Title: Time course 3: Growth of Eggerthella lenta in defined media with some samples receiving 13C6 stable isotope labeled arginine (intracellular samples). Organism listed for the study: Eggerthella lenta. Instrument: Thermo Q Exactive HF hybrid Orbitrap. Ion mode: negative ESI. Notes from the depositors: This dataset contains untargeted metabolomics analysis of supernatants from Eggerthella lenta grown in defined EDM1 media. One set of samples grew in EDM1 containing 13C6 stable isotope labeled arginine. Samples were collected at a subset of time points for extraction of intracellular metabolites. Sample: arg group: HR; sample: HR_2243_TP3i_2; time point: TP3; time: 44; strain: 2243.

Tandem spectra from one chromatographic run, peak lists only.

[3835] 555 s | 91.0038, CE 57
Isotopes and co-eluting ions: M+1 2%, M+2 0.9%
strong (>30%): 63.1209 52.0816

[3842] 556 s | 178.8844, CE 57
strong (>30%): 78.9591
medium (5-30%): 80.9633

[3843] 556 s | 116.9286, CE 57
strong (>30%): 116.9287 99.9260 73.0296
medium (5-30%): 99.0089

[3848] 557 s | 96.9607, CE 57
strong (>30%): 78.9591

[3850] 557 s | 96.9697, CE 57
strong (>30%): 78.9591
medium (5-30%): 96.9697

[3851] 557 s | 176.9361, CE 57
strong (>30%): 78.9591
medium (5-30%): 176.9360 158.9254

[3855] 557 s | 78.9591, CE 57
strong (>30%): 78.9591
weak (<5%): 62.9641

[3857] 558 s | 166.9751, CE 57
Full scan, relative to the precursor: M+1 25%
strong (>30%): 78.9591
weak (<5%): 144.3208 142.4392 131.4330 99.0006 61.6951 59.4323

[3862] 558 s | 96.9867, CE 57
strong (>30%): 78.9591

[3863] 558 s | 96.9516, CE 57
strong (>30%): 78.9591

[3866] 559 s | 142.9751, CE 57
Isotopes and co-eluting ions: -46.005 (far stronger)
strong (>30%): 58.4114 51.3689

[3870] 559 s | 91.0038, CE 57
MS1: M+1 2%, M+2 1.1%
strong (>30%): 87.9196 79.9034 79.0884

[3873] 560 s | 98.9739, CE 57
strong (>30%): 80.9634 78.9591
medium (5-30%): 98.9740

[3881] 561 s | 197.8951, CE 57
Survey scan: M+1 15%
strong (>30%): 197.8953 78.9591
medium (5-30%): 117.9288
weak (<5%): 100.9260

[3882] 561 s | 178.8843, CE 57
strong (>30%): 78.9591
weak (<5%): 80.9633

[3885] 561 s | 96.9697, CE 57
strong (>30%): 78.9591
medium (5-30%): 96.9697

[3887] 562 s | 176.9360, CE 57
strong (>30%): 78.9591
medium (5-30%): 176.9360 158.9255

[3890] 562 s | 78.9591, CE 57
strong (>30%): 78.9591
weak (<5%): 62.9640

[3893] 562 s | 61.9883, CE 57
strong (>30%): 61.9883

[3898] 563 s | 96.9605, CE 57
strong (>30%): 78.9591

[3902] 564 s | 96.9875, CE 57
strong (>30%): 78.9591

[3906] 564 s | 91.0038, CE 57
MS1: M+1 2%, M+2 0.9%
strong (>30%): 67.9890 60.4616 57.3096 51.2761

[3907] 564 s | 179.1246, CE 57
strong (>30%): 136.0994
medium (5-30%): 179.1245 78.9591
weak (<5%): 162.0980

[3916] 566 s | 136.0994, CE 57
strong (>30%): 136.0994
weak (<5%): 119.0725 118.0888 89.0906 87.0748 79.9972

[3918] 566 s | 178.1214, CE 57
strong (>30%): 136.0993
medium (5-30%): 135.0962
weak (<5%): 162.0981

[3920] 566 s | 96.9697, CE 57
strong (>30%): 78.9591
medium (5-30%): 96.9697

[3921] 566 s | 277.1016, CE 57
strong (>30%): 96.9697 78.9591

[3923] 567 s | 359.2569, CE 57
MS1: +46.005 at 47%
strong (>30%): 179.1246 136.0995
weak (<5%): 162.0981

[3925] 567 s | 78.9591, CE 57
strong (>30%): 78.9591

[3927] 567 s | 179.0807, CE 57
strong (>30%): 136.0994
weak (<5%): 162.0980

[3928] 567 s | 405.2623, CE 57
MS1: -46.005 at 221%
strong (>30%): 179.1246 136.0994
medium (5-30%): 367.7271 299.1476

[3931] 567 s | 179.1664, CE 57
strong (>30%): 136.0994
weak (<5%): 162.0981

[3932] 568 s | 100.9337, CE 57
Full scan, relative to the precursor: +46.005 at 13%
strong (>30%): 64.2127

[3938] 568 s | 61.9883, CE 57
strong (>30%): 61.9883

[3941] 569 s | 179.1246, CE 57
strong (>30%): 136.0994
medium (5-30%): 179.1245
weak (<5%): 162.0982

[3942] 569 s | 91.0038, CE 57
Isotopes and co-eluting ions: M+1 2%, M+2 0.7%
strong (>30%): 78.5044 75.8066 59.1757

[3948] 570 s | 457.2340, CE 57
strong (>30%): 96.9697 78.9591
medium (5-30%): 277.1011

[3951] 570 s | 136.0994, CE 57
strong (>30%): 136.0995
weak (<5%): 108.4949 98.7657

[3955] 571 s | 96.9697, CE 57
strong (>30%): 78.9591
medium (5-30%): 96.9697

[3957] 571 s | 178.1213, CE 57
strong (>30%): 136.0994
medium (5-30%): 135.0961
weak (<5%): 162.0981 78.9591

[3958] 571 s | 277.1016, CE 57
strong (>30%): 96.9697 78.9591

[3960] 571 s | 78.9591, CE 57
strong (>30%): 78.9591
weak (<5%): 62.9641

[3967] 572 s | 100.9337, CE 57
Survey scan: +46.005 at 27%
strong (>30%): 58.0622

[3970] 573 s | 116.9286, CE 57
strong (>30%): 116.9286 99.9259
medium (5-30%): 73.0295
weak (<5%): 100.9259

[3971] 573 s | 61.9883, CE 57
strong (>30%): 61.9883

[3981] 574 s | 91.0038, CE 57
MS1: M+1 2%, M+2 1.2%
strong (>30%): 84.3526 65.3580

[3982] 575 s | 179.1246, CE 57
strong (>30%): 136.0994
medium (5-30%): 179.1245
weak (<5%): 162.0978 78.9591

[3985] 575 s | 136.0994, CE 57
strong (>30%): 136.0994
weak (<5%): 118.0891

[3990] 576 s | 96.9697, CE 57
strong (>30%): 78.9591
medium (5-30%): 96.9697

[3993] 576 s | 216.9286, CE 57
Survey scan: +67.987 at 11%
strong (>30%): 96.9697 78.9591
medium (5-30%): 198.9175

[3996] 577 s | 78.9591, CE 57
strong (>30%): 78.9591
weak (<5%): 62.9641
